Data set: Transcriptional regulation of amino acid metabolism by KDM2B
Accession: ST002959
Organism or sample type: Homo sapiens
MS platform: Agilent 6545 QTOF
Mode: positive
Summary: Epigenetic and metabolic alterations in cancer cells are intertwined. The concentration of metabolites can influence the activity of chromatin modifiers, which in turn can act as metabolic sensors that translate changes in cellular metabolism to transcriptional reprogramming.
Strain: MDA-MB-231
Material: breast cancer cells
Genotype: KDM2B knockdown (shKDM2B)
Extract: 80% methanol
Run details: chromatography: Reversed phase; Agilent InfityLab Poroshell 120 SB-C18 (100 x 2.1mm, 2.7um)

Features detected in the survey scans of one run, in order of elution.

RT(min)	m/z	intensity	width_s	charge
17.29	673.5639	2.0e5	21	-
17.30	269.2255	3.0e5	15	-
17.30	469.3911	2.6e5	7	-
17.30	321.2396	1.6e5	4	-
17.31	512.4152	9.3e5	8	-
17.31	424.3628	5.7e5	8	-
17.31	496.3397	2.4e5	4	-
17.31	280.2095	2.2e5	46	-
17.31	765.5761	1.9e5	25	-
17.31	520.4350	1.7e5	26	-
17.31	278.1591	1.4e5	12	-
17.31	231.2132	1.4e5	11	-
17.32	503.1476	3.4e5	6	1
17.32	737.5451	2.7e5	27	1
17.32	296.2210	1.8e5	41	-
17.32	568.4995	1.8e5	17	-
17.32	180.0506	1.6e5	93	-
17.33	709.5132	5.2e5	36	-
17.33	601.4708	4.4e5	10	-
17.33	163.1324	1.8e5	10	-
17.33	139.0750	1.6e5	7	-
17.33	481.4612	1.5e5	30	-
17.36	688.5182	8.7e5	8	1
17.36	468.3888	7.8e5	9	-
17.36	316.3107	6.3e5	3	-
17.36	272.2573	5.1e5	6	-
17.36	645.4952	4.7e5	8	-
17.36	290.2677	3.8e5	5	-
17.36	118.0861	2.8e5	7	-
17.36	384.3453	2.6e5	9	-
17.36	513.4179	2.5e5	8	-
17.36	750.5566	2.2e5	14	1
17.36	422.3239	2.1e5	6	-
17.36	357.2991	1.9e5	6	-
17.37	181.0491	1.1e6	8	-
17.37	732.5460	5.4e5	8	-
17.37	388.3413	2.0e5	21	-
17.37	398.3619	1.9e5	12	-
17.37	327.2884	1.8e5	17	-
17.37	639.1628	1.7e5	13	-
17.37	239.2364	1.5e5	37	-
17.38	556.4404	1.0e6	8	1
17.38	413.2657	2.4e5	6	-
17.38	373.3767	2.3e5	18	-
17.38	399.3462	2.2e5	26	-
17.39	255.2313	1.2e6	5	1
17.39	275.2571	7.1e5	3	-
17.39	672.5647	5.4e5	20	-
17.39	500.3370	2.8e5	3	-
17.39	820.5964	1.8e5	6	-
17.39	516.4245	1.5e5	17	-
17.40	600.4675	1.2e6	9	-
17.40	292.2833	6.7e5	4	-
17.40	381.3828	5.1e5	10	1
17.40	237.2207	2.6e5	14	-
17.41	644.4921	1.2e6	9	-
17.41	278.2471	1.5e5	6	-
17.43	83.0608	2.0e5	15	-
17.44	263.2360	3.3e5	6	-
17.44	776.5732	3.2e5	4	1
17.44	733.5490	2.1e5	11	-
17.44	319.2834	2.1e5	3	-
17.44	287.2572	2.0e5	4	-
17.44	321.2395	1.8e5	4	-
17.44	318.1903	1.7e5	8	-
17.44	587.3997	1.7e5	24	-
17.44	282.2499	1.4e5	5	-
17.45	708.5105	1.0e6	32	-
17.45	672.5228	9.8e5	4	1
17.45	269.2468	7.7e5	5	1
17.45	764.5732	2.9e5	29	-
17.45	417.3356	2.7e5	7	-
17.45	200.9449	2.4e5	11	-
17.45	422.2895	2.3e5	4	-
17.45	647.4214	2.1e5	6	-
17.45	710.5166	1.6e5	5	-
17.46	380.3360	5.9e5	3	-
17.46	736.5399	4.4e5	33	-
17.46	227.2111	2.6e5	70	-
17.46	302.2680	2.3e5	6	-
17.46	162.0057	1.9e5	6	-
17.46	213.1953	1.5e5	9	-
17.47	168.9797	7.6e5	217	-
17.47	286.2732	4.1e5	4	-
17.47	284.2658	3.6e5	7	-
17.47	348.2735	2.3e5	5	-
17.47	334.2940	1.8e5	6	-
17.47	402.3207	1.4e5	6	-
17.48	199.0104	6.9e5	185	-
17.48	424.3629	5.5e5	5	-
17.48	438.4395	5.0e5	30	-
17.48	324.3071	3.4e5	52	-
17.48	329.3224	3.4e5	82	-
17.48	243.1946	2.7e5	39	-
17.48	466.4432	1.6e5	19	-
17.48	459.4406	1.5e5	68	-
17.48	684.2016	1.5e5	21	1
17.49	825.8273	1.1e6	28	1
17.49	167.1540	1.8e5	15	-
17.49	323.2568	1.7e5	5	-
17.49	223.0630	1.5e5	16	-
17.51	387.3649	8.1e5	75	-
17.51	414.2992	8.0e5	4	1
17.51	448.3484	7.7e5	50	-
17.51	389.2677	3.1e5	3	1
17.51	403.3038	1.9e5	4	-
17.52	386.3618	1.1e6	8	-
17.52	208.0106	2.9e5	202	-
17.52	342.3358	1.8e5	8	-
17.53	554.1747	3.5e5	6	1
17.54	388.3412	8.0e5	7	-
17.54	280.2630	6.5e5	5	-
17.54	91.0563	3.8e5	32	-
17.54	496.3389	3.8e5	5	-
17.54	416.3725	2.9e5	10	-
17.54	440.4276	2.4e5	19	-
17.54	357.3101	2.0e5	3	-
17.55	520.3534	2.9e5	12	-
17.55	477.3025	2.0e5	9	-
17.55	604.3353	1.9e5	10	-
17.55	334.1849	1.5e5	112	-
17.55	869.6941	1.4e5	7	-
17.55	232.1900	1.4e5	75	-
17.55	396.4041	1.4e5	6	-
17.56	269.2257	2.7e5	6	-
17.56	397.3781	2.2e5	6	-
17.58	325.3094	2.2e5	47	-
17.58	312.3251	1.4e5	33	-
17.59	476.2991	1.1e6	11	-
17.59	522.4360	4.2e5	35	-
17.59	808.8173	3.4e5	25	-
17.59	284.2942	1.9e5	5	-
17.59	840.8442	1.5e5	7	-
17.60	534.4348	6.0e5	23	1
17.60	587.3082	2.1e5	8	-
17.60	906.5708	2.0e5	5	1
17.61	274.2731	5.0e5	91	-
17.61	422.3242	2.1e5	19	-
17.61	373.3761	2.1e5	28	-
17.61	395.4068	1.5e5	6	-
17.62	279.2058	1.1e6	129	-
17.62	582.5926	6.1e5	24	-
17.62	571.5289	5.3e5	30	-
17.62	136.1117	3.7e5	131	-
17.62	334.2943	2.4e5	6	-
17.62	466.4431	2.1e5	5	-
17.63	472.4531	7.4e5	71	-
17.63	526.4891	6.8e5	16	-
17.63	314.2683	4.4e5	6	-
17.63	109.0316	2.8e5	101	-
17.63	185.1644	2.7e5	192	-
17.63	344.3147	2.7e5	3	-
17.63	611.6257	2.2e5	26	-
17.63	311.3130	2.1e5	8	-
17.63	269.2468	2.0e5	5	-
17.63	163.1324	1.9e5	10	-
17.63	953.8714	1.9e5	23	-
17.63	468.3525	1.5e5	12	-
17.64	441.2970	5.8e5	23	1
17.64	414.4103	5.7e5	27	1
17.64	348.2736	2.0e5	6	-
17.64	284.2659	2.0e5	18	-
17.66	255.2314	6.7e5	6	-
17.66	272.2572	6.0e5	5	-
17.66	508.4206	4.1e5	84	-
17.66	287.2360	2.7e5	8	-
17.66	306.2991	2.1e5	12	-
17.66	351.3270	1.9e5	15	-
17.66	298.2733	1.7e5	4	-
17.66	568.1905	1.4e5	58	-
17.67	327.2992	6.2e5	4	-
17.67	275.1633	3.2e5	19	-
17.67	373.3656	2.2e5	19	-
17.67	952.8674	2.1e5	14	-
17.67	227.1998	1.4e5	9	-
17.68	518.4572	3.5e5	75	-
17.68	583.5948	2.4e5	24	-
17.69	368.4245	8.2e5	5	1
17.69	458.4381	3.8e5	75	-
17.69	251.0458	3.5e5	13	-
17.70	384.3454	2.0e5	6	-
17.70	328.2835	1.6e5	8	-
17.71	174.1274	6.6e5	376	-
17.71	450.3565	2.8e5	21	1
17.71	93.0368	2.4e5	77	-
17.72	157.1332	4.6e5	321	-
17.72	473.4561	2.5e5	45	-
17.72	270.2785	1.5e5	3	-
17.74	300.2889	7.5e5	5	1
17.74	242.2107	6.8e5	58	-
17.74	97.0650	3.0e5	261	-
17.74	269.2581	2.8e5	10	-
17.74	231.2132	1.6e5	28	-
17.74	143.1064	1.5e5	31	-
17.75	316.3106	8.5e5	62	-
17.75	730.5659	8.3e5	6	1
17.75	478.3890	7.6e5	17	-
17.75	350.3259	5.5e5	11	-
17.75	344.2246	5.2e5	12	-
17.75	494.1723	2.3e5	6	-
17.75	597.4549	2.3e5	9	-
17.75	455.3117	2.0e5	14	-
17.75	375.3279	1.4e5	34	-
17.76	394.3515	1.0e6	11	1
17.76	702.5343	1.0e6	9	1
17.76	610.6229	4.7e5	38	-
17.76	229.1982	4.7e5	75	-
17.76	746.5607	4.5e5	9	1
17.76	347.3326	4.2e5	85	-
17.76	760.5830	3.8e5	75	-
17.76	367.3353	3.3e5	7	-
17.76	790.5878	3.0e5	8	1
17.76	249.2205	2.3e5	5	-
17.76	730.7252	2.3e5	4	-
17.76	377.3251	2.2e5	8	-
17.76	153.0575	2.2e5	10	-
17.76	632.4985	1.9e5	48	-
17.76	139.0417	1.7e5	6	-
17.76	540.5439	1.7e5	26	-
17.76	519.4591	1.6e5	59	-
17.76	734.7535	1.6e5	11	-
17.77	807.8154	4.5e5	46	-
17.77	346.2942	3.9e5	9	-
17.77	381.3828	2.0e5	6	-
17.77	466.4432	2.0e5	21	-
17.77	245.1934	2.0e5	87	-
17.77	641.4825	1.7e5	7	-
17.77	474.4496	1.7e5	57	-
17.77	530.4758	1.6e5	35	-
17.78	89.1158	5.4e5	170	-
17.78	129.9795	4.1e5	29	-
17.78	510.5066	3.9e5	12	-
17.78	312.2884	2.4e5	3	-
17.78	602.5354	2.1e5	21	-
17.78	327.2883	1.6e5	10	-
17.78	834.6123	1.5e5	9	-
17.79	200.1638	1.3e6	5	1
17.79	309.2888	6.7e5	13	-
17.79	483.4071	5.1e5	10	-
17.79	403.3520	1.6e5	5	-
17.81	251.2362	5.2e5	5	1
17.82	509.5044	1.0e6	15	-
17.82	450.4493	2.3e5	5	-
17.82	280.2095	1.8e5	42	-
17.82	390.3118	1.6e5	5	-
17.82	317.3034	1.6e5	12	-
17.82	358.3308	1.5e5	15	-
17.82	564.3963	1.4e5	4	-
17.83	509.3192	9.7e5	6	1
17.83	587.5463	4.5e5	55	-
17.83	348.2736	3.1e5	4	-
17.83	311.2935	1.8e5	10	-
17.83	417.2991	1.7e5	30	-
17.83	578.4105	1.5e5	5	-
17.83	499.2738	1.4e5	4	-
17.84	522.3496	1.3e6	7	1
17.84	167.1063	1.7e5	8	-
17.85	211.1798	2.1e5	77	-
17.86	650.6615	2.9e5	3	-
17.86	301.3207	2.9e5	3	-
17.86	269.2468	2.9e5	8	-
17.86	117.0909	2.1e5	8	-
17.86	481.4737	1.7e5	9	-
17.86	306.2992	1.5e5	3	-
17.86	555.4390	1.5e5	38	-
17.86	809.8174	1.4e5	22	-
17.86	284.2940	1.4e5	30	-
17.86	603.5362	1.4e5	28	-
17.87	330.2994	3.4e5	10	-
17.87	297.2778	3.0e5	19	-
17.87	399.3457	1.8e5	9	-
17.87	160.9528	1.4e5	5	-
17.89	353.2213	2.3e5	75	-
17.89	323.3046	2.1e5	26	-
17.90	127.0724	2.5e5	70	-
17.91	299.2576	1.0e6	6	-
17.91	354.3357	7.9e5	6	1
17.91	107.0523	4.7e5	86	-
17.91	317.2874	1.6e5	3	-
17.92	367.3354	6.3e5	6	1
17.92	488.3922	2.2e5	7	-
17.92	439.4133	2.0e5	8	-
17.92	319.2948	2.0e5	45	-
17.92	297.0813	1.5e5	6	-
17.93	437.2236	2.4e5	9	-
17.94	353.3400	4.5e5	5	-
17.96	404.3547	2.0e5	17	-
17.96	398.3983	1.5e5	8	-
17.97	361.3125	3.8e5	80	-
17.97	370.3669	3.7e5	8	-
17.97	403.3516	3.5e5	6	-
17.97	752.5030	1.5e5	46	-
17.97	337.2214	1.5e5	50	-
17.97	198.1483	1.4e5	6	-
17.98	667.5346	1.1e6	59	-
17.98	454.4425	1.1e6	59	-
17.98	216.1589	9.3e5	4	1
17.98	903.8219	8.2e5	50	-
17.98	547.4725	4.0e5	55	-
17.98	395.4044	3.6e5	8	-
17.98	863.7528	3.4e5	48	-
17.98	91.0564	3.0e5	4	-
17.98	639.5376	2.9e5	49	-
17.98	469.4600	2.7e5	12	-
17.98	388.3673	1.8e5	21	-
17.98	514.4488	1.8e5	35	-
17.98	646.5157	1.5e5	46	-
17.99	116.1433	1.1e6	182	-
17.99	405.2989	7.9e5	29	1
17.99	551.4861	7.8e5	58	-
17.99	425.3802	6.7e5	79	-
17.99	709.5987	5.0e5	46	-
17.99	522.4362	4.9e5	31	-
17.99	928.8327	4.2e5	29	-
17.99	480.4576	3.4e5	32	-
17.99	450.3566	3.2e5	15	1
17.99	607.4772	3.2e5	52	-
17.99	153.0574	2.1e5	5	-
17.99	358.2942	1.4e5	3	-
18.00	470.4746	1.1e6	45	1
18.00	443.4441	6.5e5	52	-
18.00	730.4499	6.3e5	4	1
18.00	468.4572	5.3e5	35	-
18.00	452.4266	4.3e5	47	-
18.00	517.4609	2.1e5	59	-
18.01	902.8175	1.2e6	49	-
18.01	386.3042	5.6e5	3	-
18.01	383.3507	5.4e5	6	-
18.01	536.1648	4.7e5	8	-
18.01	680.5465	4.0e5	32	-
18.01	506.4208	3.0e5	17	1
18.01	537.1644	2.8e5	6	1
18.01	169.1329	2.2e5	8	-
18.01	139.0416	2.0e5	19	-
18.01	745.7089	1.5e5	40	-
18.02	409.3847	1.3e6	94	-
18.02	679.4280	8.6e5	43	-
18.02	788.6056	7.3e5	6	1
18.02	606.4756	6.2e5	64	-
18.02	576.5184	4.9e5	50	-
18.02	810.7891	4.4e5	41	1
18.02	668.5325	4.3e5	53	-
18.02	498.4681	4.2e5	55	-
18.02	441.2970	4.0e5	14	1
18.02	631.4954	4.0e5	34	-
18.02	677.5381	3.4e5	47	1
18.02	484.4530	3.3e5	72	-
18.02	400.3777	3.1e5	10	-
18.02	397.3672	2.3e5	11	-
18.02	600.5248	2.2e5	49	-
18.02	449.3764	2.1e5	55	-
18.02	714.5853	2.0e5	12	-
18.02	237.0776	1.8e5	128	-
18.02	312.3250	1.5e5	35	-
18.02	351.2880	1.4e5	3	-
18.04	527.4642	1.3e6	59	1
18.04	511.4707	1.3e6	58	1
18.04	478.3886	9.3e5	22	-
18.04	571.5292	7.3e5	33	-
18.04	531.4608	4.0e5	63	-
18.04	380.3690	3.8e5	60	-
18.04	929.8373	2.8e5	43	1
18.04	523.4379	1.9e5	12	-
18.04	564.5014	1.9e5	36	-
18.04	431.2083	1.6e5	3	-
18.04	796.7739	1.6e5	35	-
18.04	229.0552	1.5e5	48	-
18.05	706.6011	1.1e6	48	-
18.05	567.4976	8.2e5	29	1
18.05	467.4625	7.6e5	69	-
18.05	324.3251	5.0e5	4	-
18.05	904.8221	4.4e5	29	1
18.05	239.2364	4.4e5	5	-
18.05	373.3104	3.9e5	4	-
18.05	600.4126	3.6e5	63	-
18.05	406.3312	3.6e5	3	-
18.05	981.7987	3.1e5	35	1
18.05	91.0392	2.8e5	15	-
18.05	681.5501	2.6e5	19	-
18.05	423.4009	2.6e5	57	-
18.05	744.7065	2.6e5	46	-
18.05	687.5577	2.4e5	40	-
18.05	453.4296	1.9e5	46	-
18.05	402.3570	1.9e5	8	-
18.05	766.5665	1.7e5	21	-
18.05	864.7519	1.7e5	55	-
18.05	768.7044	1.6e5	3	-
18.05	357.2797	1.5e5	5	-
18.05	151.1115	1.5e5	12	-
18.06	401.3804	6.3e5	41	-
18.06	638.5350	6.0e5	57	-
18.06	376.3407	5.3e5	6	-
18.06	435.3352	4.5e5	32	-
18.06	586.3979	3.8e5	82	1
18.06	388.3206	3.5e5	4	-
18.06	439.4321	1.9e5	10	-
18.06	189.1301	1.8e5	72	-
18.06	866.8513	1.5e5	45	-
18.06	317.3035	1.5e5	26	-
18.06	690.5769	1.5e5	12	-
